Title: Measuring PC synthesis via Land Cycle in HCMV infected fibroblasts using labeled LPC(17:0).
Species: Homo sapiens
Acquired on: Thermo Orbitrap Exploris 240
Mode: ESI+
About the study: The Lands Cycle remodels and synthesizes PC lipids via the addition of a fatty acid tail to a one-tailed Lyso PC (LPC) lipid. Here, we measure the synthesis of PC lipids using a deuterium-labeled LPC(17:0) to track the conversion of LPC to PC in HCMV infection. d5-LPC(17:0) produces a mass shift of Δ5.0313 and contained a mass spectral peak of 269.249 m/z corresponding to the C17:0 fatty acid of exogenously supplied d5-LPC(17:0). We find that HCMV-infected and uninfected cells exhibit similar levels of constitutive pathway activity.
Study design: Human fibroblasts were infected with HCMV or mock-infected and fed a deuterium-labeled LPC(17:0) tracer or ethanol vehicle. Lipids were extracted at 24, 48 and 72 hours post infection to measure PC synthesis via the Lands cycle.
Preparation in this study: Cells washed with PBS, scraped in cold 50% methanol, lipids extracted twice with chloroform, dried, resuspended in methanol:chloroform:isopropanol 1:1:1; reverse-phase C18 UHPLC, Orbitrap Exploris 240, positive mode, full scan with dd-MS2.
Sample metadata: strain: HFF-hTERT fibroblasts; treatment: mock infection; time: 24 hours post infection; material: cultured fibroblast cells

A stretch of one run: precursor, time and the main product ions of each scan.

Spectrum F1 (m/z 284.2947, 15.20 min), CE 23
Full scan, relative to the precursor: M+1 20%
284.295 | 100

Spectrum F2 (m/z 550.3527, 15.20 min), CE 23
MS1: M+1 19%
336.240 | 100; 66.054 | 92; 435.449 | 90; 418.515 | 84; 425.719 | 79

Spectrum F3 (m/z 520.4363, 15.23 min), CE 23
488.672 | 100; 57.942 | 99; 428.714 | 95; 251.866 | 94; 88.001 | 90

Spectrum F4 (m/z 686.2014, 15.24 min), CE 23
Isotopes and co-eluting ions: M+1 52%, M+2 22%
431.088 | 100; 429.088 | 43; 430.089 | 40; 355.070 | 40; 357.066 | 39; 356.071 | 22; 359.029 | 22; 239.095 | 18; 361.026 | 16; 686.202 | 15; 202.066 | 13; 360.030 | 12; 343.016 | 12; 221.084 | 10

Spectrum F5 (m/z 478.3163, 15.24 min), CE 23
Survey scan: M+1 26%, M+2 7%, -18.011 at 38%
147.807 | 100; 101.013 | 98; 450.745 | 93; 399.319 | 91; 92.992 | 91; 84.899 | 86

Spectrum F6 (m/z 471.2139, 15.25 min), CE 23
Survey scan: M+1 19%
471.214 | 100; 237.133 | 6; 317.356 | 4; 279.330 | 3; 277.098 | 3; 385.667 | 3; 83.878 | 2

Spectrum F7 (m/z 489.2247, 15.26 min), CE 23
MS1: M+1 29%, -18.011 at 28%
489.225 | 100; 433.249 | 1; 377.187 | 1; 418.993 | 1; 94.972 | 1; 110.919 | 1; 261.917 | 1; 258.191 | 1; 197.111 | 1; 51.980 | 1

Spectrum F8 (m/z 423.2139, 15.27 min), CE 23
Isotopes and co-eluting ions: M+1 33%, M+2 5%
202.066 | 100; 226.217 | 51; 181.155 | 44; 53.960 | 42; 75.105 | 42

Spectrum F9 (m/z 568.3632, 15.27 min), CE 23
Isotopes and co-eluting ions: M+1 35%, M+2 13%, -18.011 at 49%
483.271 | 100; 112.096 | 47; 304.147 | 44; 433.429 | 39; 133.913 | 36; 120.903 | 35; 165.189 | 35

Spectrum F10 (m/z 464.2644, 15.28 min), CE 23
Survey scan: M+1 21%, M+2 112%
368.217 | 100; 387.309 | 96; 52.042 | 96; 403.398 | 83; 160.967 | 70

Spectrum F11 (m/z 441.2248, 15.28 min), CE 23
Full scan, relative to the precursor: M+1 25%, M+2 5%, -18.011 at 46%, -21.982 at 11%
441.224 | 100; 441.298 | 8

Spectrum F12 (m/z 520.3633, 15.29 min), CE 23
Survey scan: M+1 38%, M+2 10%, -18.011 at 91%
249.834 | 100; 455.710 | 98; 272.205 | 92; 295.674 | 89; 67.012 | 87; 57.081 | 80

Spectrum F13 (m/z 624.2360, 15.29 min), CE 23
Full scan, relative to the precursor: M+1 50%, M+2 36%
280.763 | 100; 208.099 | 85; 150.962 | 83; 124.366 | 70

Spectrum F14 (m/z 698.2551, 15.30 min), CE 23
102.128 | 100; 537.490 | 49; 295.103 | 45; 239.095 | 36; 509.460 | 33; 369.123 | 29; 221.084 | 28; 397.329 | 22; 481.425 | 19; 105.946 | 18; 499.410 | 18; 554.662 | 18; 360.110 | 17; 127.093 | 17

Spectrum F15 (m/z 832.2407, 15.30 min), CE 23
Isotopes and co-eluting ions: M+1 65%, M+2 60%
355.070 | 100; 299.062 | 34; 415.037 | 21; 239.095 | 20; 359.029 | 17; 281.051 | 16; 429.089 | 16; 202.089 | 16; 221.085 | 14; 503.109 | 12; 422.219 | 10; 449.300 | 10; 124.126 | 9; 538.375 | 9

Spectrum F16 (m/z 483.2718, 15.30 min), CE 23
399.178 | 100; 107.967 | 42; 467.357 | 30; 133.086 | 22; 229.216 | 15; 446.290 | 12; 162.990 | 11

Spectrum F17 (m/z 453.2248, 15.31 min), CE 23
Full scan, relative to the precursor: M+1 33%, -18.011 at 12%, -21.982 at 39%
453.224 | 100; 81.070 | 8; 183.174 | 8; 57.070 | 6; 155.143 | 6; 217.862 | 3; 127.111 | 3; 282.183 | 3; 58.037 | 3; 314.747 | 3; 113.946 | 3; 87.981 | 3; 133.086 | 3; 409.692 | 3

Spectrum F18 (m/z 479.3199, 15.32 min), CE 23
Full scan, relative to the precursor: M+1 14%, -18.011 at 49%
202.066 | 100; 139.008 | 59; 61.084 | 54; 268.920 | 53; 68.934 | 52; 71.976 | 52

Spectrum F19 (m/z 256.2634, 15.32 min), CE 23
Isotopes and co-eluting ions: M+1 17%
256.263 | 100; 256.186 | 1

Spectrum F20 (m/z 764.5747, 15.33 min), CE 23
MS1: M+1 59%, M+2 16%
102.128 | 100; 663.452 | 23; 607.391 | 18; 202.089 | 10; 467.376 | 5; 107.126 | 5; 93.021 | 5; 760.618 | 4

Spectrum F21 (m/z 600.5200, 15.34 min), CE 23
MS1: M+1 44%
415.252 | 100; 561.618 | 92; 150.870 | 88; 294.730 | 83; 120.064 | 77; 176.130 | 77; 85.043 | 75; 248.938 | 75

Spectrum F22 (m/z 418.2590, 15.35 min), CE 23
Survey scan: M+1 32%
338.884 | 100; 55.911 | 92; 90.921 | 87; 87.090 | 76

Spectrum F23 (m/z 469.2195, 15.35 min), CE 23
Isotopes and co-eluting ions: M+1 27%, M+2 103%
469.219 | 100; 202.066 | 5; 305.211 | 3; 402.922 | 3; 92.043 | 3

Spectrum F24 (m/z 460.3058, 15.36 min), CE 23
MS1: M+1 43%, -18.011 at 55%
202.066 | 100; 129.960 | 49; 103.867 | 49; 286.698 | 48; 455.207 | 46; 222.800 | 44; 67.015 | 43

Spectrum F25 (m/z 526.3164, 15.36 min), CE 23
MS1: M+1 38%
441.225 | 100; 327.202 | 39; 202.066 | 26; 203.070 | 19; 133.086 | 18; 298.046 | 15; 292.161 | 15; 156.867 | 14; 356.989 | 14; 160.141 | 13; 91.944 | 13

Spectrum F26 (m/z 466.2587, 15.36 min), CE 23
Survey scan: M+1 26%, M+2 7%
202.066 | 100; 171.079 | 56; 219.223 | 51; 376.346 | 50

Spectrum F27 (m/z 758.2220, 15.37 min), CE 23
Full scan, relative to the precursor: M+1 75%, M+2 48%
299.062 | 100; 503.107 | 59; 429.088 | 58; 355.070 | 46; 415.036 | 40; 281.051 | 31; 359.029 | 31; 239.095 | 26; 149.045 | 15; 221.085 | 14; 167.056 | 10; 295.103 | 9; 299.082 | 7; 225.043 | 7

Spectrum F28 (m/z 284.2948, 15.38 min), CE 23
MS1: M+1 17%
284.295 | 100

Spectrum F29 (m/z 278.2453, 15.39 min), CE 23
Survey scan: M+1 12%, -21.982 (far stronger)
278.246 | 100; 149.023 | 29; 173.905 | 15; 71.012 | 15; 243.116 | 15; 103.065 | 14; 76.963 | 14

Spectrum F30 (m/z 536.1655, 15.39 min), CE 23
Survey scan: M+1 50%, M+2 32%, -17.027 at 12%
299.062 | 100; 281.052 | 70; 415.037 | 69; 503.106 | 51; 128.110 | 43; 420.190 | 39; 260.776 | 39; 210.758 | 38; 199.130 | 37; 86.979 | 37; 89.990 | 37; 123.961 | 34

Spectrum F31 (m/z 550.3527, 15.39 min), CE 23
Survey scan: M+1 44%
279.959 | 100; 162.105 | 100; 107.014 | 90; 150.180 | 89; 147.139 | 85; 349.696 | 82; 349.327 | 81

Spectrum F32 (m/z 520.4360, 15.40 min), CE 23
419.527 | 100; 82.491 | 86; 61.786 | 86; 89.269 | 85; 401.846 | 85; 64.260 | 84; 122.713 | 83; 68.679 | 81; 59.827 | 78; 174.378 | 77; 137.395 | 75; 84.503 | 73; 85.670 | 72

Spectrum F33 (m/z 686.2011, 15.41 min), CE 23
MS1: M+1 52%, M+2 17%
431.087 | 100; 429.088 | 47; 355.069 | 38; 357.067 | 36; 430.088 | 32; 361.027 | 26; 359.028 | 20; 686.203 | 18; 360.028 | 17; 356.071 | 15; 239.095 | 14; 202.089 | 11; 73.047 | 10; 221.085 | 9

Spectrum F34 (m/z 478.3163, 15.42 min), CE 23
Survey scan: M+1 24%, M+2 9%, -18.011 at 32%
89.016 | 100; 55.994 | 94; 409.041 | 94; 397.001 | 93; 90.074 | 88; 393.845 | 87; 123.138 | 84; 69.087 | 78; 323.985 | 77

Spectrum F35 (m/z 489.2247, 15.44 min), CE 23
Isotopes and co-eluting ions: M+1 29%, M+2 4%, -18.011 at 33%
489.225 | 100; 433.252 | 2; 377.187 | 2; 125.950 | 1; 423.901 | 1; 228.114 | 1; 482.315 | 1; 97.870 | 1; 161.065 | 1

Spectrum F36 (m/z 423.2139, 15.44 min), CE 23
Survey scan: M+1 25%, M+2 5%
423.214 | 100; 89.060 | 2; 419.162 | 1; 87.018 | 1; 134.125 | 1; 85.930 | 1; 266.312 | 1; 272.338 | 1

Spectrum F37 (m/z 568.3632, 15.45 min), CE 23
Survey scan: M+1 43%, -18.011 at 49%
483.271 | 100; 71.925 | 23; 385.180 | 23; 405.668 | 23; 308.145 | 23; 206.766 | 22

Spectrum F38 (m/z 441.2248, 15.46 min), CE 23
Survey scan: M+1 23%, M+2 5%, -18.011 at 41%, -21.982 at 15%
441.224 | 100; 441.291 | 9; 441.191 | 5

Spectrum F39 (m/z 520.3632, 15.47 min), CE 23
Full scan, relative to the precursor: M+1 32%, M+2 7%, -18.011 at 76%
438.312 | 100; 74.920 | 94; 179.056 | 89; 93.990 | 82; 246.972 | 81; 103.109 | 72

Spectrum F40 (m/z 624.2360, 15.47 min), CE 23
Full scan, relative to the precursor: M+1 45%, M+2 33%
369.122 | 100; 295.103 | 97; 316.023 | 84; 132.059 | 74; 90.072 | 71; 184.986 | 67; 114.923 | 66; 131.979 | 65; 106.128 | 65

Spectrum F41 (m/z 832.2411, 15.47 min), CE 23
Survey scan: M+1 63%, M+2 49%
355.070 | 100; 299.062 | 32; 415.037 | 15; 359.029 | 12; 239.095 | 12; 429.091 | 10; 281.053 | 10; 221.084 | 10; 429.847 | 7; 282.045 | 7

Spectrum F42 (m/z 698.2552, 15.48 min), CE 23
102.128 | 100; 509.457 | 57; 295.104 | 52; 221.085 | 34; 369.121 | 33; 202.089 | 32; 239.095 | 29; 299.063 | 20; 397.332 | 19; 312.851 | 18; 453.394 | 17; 307.753 | 16; 228.870 | 16; 205.101 | 15

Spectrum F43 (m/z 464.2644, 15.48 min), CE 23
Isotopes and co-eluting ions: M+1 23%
131.832 | 100; 386.666 | 99; 64.977 | 97; 156.106 | 96

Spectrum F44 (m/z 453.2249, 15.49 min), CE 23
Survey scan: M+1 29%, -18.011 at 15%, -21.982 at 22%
453.224 | 100; 81.070 | 8; 57.070 | 6; 71.086 | 3; 109.101 | 3; 155.143 | 3; 127.112 | 3; 95.085 | 3; 103.851 | 3; 133.085 | 2; 211.205 | 2; 248.827 | 2

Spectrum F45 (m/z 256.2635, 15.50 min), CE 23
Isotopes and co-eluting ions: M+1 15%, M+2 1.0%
256.263 | 100; 256.186 | 1

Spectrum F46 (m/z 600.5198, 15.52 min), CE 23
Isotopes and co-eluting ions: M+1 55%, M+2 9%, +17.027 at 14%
415.255 | 100; 122.958 | 70; 188.040 | 69; 79.030 | 65; 540.408 | 64; 561.993 | 63; 89.014 | 61; 129.107 | 57; 447.709 | 54

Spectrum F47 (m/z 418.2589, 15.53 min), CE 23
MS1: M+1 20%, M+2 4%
418.259 | 100; 202.089 | 86; 215.085 | 50; 69.071 | 50; 112.934 | 44; 112.919 | 42; 191.092 | 41; 216.119 | 41; 80.100 | 40

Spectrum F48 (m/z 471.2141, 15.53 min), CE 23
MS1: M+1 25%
471.214 | 100; 465.979 | 3; 398.188 | 3; 387.253 | 3; 237.135 | 3

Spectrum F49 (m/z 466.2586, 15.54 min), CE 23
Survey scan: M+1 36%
202.066 | 100; 381.166 | 85; 107.967 | 62; 215.756 | 61

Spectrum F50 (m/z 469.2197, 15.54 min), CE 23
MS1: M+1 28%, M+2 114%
469.220 | 100; 202.066 | 5; 102.995 | 4; 424.021 | 3; 412.988 | 3; 56.951 | 3

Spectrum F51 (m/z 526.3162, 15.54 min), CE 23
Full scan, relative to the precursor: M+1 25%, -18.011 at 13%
441.225 | 100; 327.202 | 41; 133.086 | 27; 168.001 | 18; 177.111 | 14; 469.242 | 14; 447.067 | 13; 99.930 | 12

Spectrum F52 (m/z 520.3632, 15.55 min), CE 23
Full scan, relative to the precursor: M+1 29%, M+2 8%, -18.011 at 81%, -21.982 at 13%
74.905 | 100; 291.002 | 94; 130.907 | 94; 116.036 | 94

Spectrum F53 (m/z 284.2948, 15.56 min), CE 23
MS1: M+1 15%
284.295 | 100

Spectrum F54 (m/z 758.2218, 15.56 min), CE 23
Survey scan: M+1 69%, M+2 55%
299.061 | 100; 429.089 | 64; 503.107 | 58; 415.036 | 50; 355.070 | 45; 359.029 | 40; 281.051 | 35; 239.095 | 19; 221.085 | 15; 341.018 | 12; 225.043 | 12; 295.103 | 8; 167.056 | 8; 149.045 | 8

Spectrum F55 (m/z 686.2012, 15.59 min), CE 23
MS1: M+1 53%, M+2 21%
431.087 | 100; 429.088 | 52; 430.089 | 38; 355.069 | 37; 357.067 | 34; 361.025 | 27; 359.028 | 24; 239.095 | 18; 356.072 | 16; 360.030 | 16; 686.205 | 13; 343.016 | 10; 299.062 | 9; 341.019 | 8

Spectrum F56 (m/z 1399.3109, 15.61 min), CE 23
149.133 | 100; 1001.495 | 69; 587.607 | 66; 984.774 | 64; 535.467 | 63; 848.615 | 62

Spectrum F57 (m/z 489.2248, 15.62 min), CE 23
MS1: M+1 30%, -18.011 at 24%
489.225 | 100; 433.250 | 2; 202.066 | 1; 377.187 | 1; 126.891 | 1; 375.726 | 1; 396.157 | 1; 91.040 | 1

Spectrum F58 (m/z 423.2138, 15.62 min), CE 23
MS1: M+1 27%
423.214 | 100; 89.060 | 2; 133.086 | 1; 91.991 | 1; 231.890 | 1; 153.143 | 1; 92.129 | 1

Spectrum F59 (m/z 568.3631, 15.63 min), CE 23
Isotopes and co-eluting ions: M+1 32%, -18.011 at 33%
483.271 | 100; 310.964 | 23; 116.057 | 22; 465.036 | 20; 335.051 | 20; 64.065 | 19; 523.139 | 19

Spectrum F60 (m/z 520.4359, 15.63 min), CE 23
378.989 | 100; 257.739 | 97; 407.415 | 86; 157.924 | 85; 389.673 | 85; 201.137 | 84

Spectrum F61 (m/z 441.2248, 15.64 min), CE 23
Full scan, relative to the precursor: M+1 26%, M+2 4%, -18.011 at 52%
441.224 | 100; 441.297 | 7; 441.191 | 4

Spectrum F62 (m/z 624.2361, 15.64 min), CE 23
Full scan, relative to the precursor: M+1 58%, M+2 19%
239.095 | 100; 117.887 | 64; 278.024 | 60; 328.735 | 58; 84.905 | 56

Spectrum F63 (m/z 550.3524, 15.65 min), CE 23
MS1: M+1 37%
370.133 | 100; 87.942 | 92; 181.953 | 87; 107.120 | 83; 84.022 | 80; 351.094 | 78; 460.666 | 76

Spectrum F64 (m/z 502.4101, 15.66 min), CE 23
299.062 | 100; 415.036 | 66; 281.051 | 45; 467.777 | 39; 353.767 | 33; 486.100 | 32; 181.906 | 31

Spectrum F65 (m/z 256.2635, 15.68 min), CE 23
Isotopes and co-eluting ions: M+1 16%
256.263 | 100; 256.186 | 1

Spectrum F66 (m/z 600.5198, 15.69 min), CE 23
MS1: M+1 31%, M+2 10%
89.060 | 100; 242.806 | 98; 180.077 | 90; 274.982 | 86

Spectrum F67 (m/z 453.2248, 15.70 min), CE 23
453.224 | 100; 81.070 | 10; 155.143 | 8; 95.086 | 5; 211.205 | 4; 109.101 | 4; 183.174 | 4; 127.112 | 3; 57.070 | 3; 226.869 | 3; 182.925 | 3; 178.839 | 3

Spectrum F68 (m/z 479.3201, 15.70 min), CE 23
60.911 | 100; 83.099 | 99; 193.030 | 96

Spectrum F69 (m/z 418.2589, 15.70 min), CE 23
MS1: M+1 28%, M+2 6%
50.916 | 100; 117.091 | 96

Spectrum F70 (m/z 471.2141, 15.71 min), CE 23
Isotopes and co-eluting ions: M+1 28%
471.214 | 100; 237.133 | 3; 405.319 | 3; 187.892 | 3; 195.834 | 2; 283.877 | 2; 89.941 | 2

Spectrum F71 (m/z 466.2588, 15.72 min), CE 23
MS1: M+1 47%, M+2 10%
416.471 | 100; 456.406 | 85; 215.250 | 81; 189.156 | 75

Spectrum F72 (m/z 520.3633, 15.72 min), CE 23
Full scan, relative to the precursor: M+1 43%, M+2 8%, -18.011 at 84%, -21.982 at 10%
413.474 | 100; 142.082 | 92; 226.969 | 80; 68.095 | 75

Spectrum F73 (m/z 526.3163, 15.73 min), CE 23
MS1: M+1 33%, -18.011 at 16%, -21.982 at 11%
441.225 | 100; 107.967 | 33; 327.202 | 29; 175.836 | 15; 498.565 | 14

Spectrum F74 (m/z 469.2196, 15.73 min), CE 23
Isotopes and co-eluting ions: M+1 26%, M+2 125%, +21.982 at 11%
469.219 | 100; 202.066 | 5; 272.786 | 3; 327.909 | 3; 108.956 | 2

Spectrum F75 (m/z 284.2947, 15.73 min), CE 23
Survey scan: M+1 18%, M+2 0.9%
284.294 | 100

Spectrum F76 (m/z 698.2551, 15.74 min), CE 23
102.128 | 100; 509.456 | 49; 369.122 | 42; 537.488 | 34; 221.085 | 28; 202.089 | 24; 295.103 | 22; 481.425 | 18; 453.394 | 17; 425.365 | 16; 299.062 | 16; 479.386 | 15; 457.389 | 13; 193.956 | 13

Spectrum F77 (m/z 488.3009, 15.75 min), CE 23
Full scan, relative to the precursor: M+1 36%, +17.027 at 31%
213.783 | 100; 348.132 | 89; 52.917 | 83; 275.171 | 83; 85.016 | 82; 80.076 | 79; 56.032 | 78

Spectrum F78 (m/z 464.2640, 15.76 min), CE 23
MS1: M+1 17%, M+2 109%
218.820 | 100; 54.913 | 84; 134.828 | 83; 365.929 | 80; 98.068 | 79

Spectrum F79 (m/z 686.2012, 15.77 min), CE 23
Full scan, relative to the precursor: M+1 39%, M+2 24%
431.086 | 100; 429.088 | 45; 430.090 | 38; 355.070 | 30; 357.068 | 26; 686.203 | 22; 356.071 | 21; 361.026 | 20; 359.029 | 19; 360.029 | 15; 239.095 | 12; 221.084 | 11; 295.103 | 7; 161.110 | 6

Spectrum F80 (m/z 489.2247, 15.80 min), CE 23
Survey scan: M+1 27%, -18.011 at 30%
489.225 | 100; 433.249 | 2; 377.187 | 1; 433.824 | 1; 312.139 | 1

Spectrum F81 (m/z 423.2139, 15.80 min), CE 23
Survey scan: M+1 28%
423.214 | 100; 89.060 | 1; 133.086 | 1; 102.959 | 1; 302.152 | 1; 71.086 | 1; 61.910 | 1

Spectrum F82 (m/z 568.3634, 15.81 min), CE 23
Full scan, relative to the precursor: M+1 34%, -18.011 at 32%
483.272 | 100; 284.766 | 30; 78.962 | 27

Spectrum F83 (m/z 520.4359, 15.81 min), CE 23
202.066 | 100; 432.070 | 76; 351.853 | 74; 303.913 | 68; 143.137 | 66; 195.155 | 60; 64.036 | 59; 258.769 | 56

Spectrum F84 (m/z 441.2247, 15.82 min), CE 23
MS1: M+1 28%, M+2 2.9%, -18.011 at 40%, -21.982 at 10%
441.224 | 100; 202.066 | 1

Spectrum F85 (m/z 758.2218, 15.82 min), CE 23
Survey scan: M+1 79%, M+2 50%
299.062 | 100; 429.089 | 60; 503.107 | 51; 415.037 | 40; 355.070 | 39; 281.051 | 38; 359.028 | 35; 239.095 | 13; 225.043 | 12; 341.019 | 12; 221.085 | 12; 758.222 | 11; 149.045 | 8; 369.124 | 6

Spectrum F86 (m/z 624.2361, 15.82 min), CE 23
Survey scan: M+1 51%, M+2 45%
593.196 | 100; 295.104 | 98; 236.116 | 86; 161.862 | 82; 454.973 | 79; 67.092 | 79; 432.946 | 79

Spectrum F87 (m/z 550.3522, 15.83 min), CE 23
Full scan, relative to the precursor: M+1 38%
202.089 | 100; 76.940 | 64; 94.975 | 56; 218.900 | 54

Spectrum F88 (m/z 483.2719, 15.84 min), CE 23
399.177 | 100; 107.967 | 35; 133.086 | 17; 209.118 | 9; 259.908 | 8; 467.359 | 8; 68.052 | 8

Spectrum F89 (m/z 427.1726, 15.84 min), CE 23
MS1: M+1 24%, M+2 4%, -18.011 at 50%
427.172 | 100; 57.915 | 1; 212.017 | 1; 57.070 | 1

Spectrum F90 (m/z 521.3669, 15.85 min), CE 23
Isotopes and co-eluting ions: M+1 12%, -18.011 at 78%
343.215 | 100; 112.082 | 99; 469.108 | 90; 289.211 | 89

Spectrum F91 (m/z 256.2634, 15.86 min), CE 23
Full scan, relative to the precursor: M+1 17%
256.263 | 100; 256.186 | 1
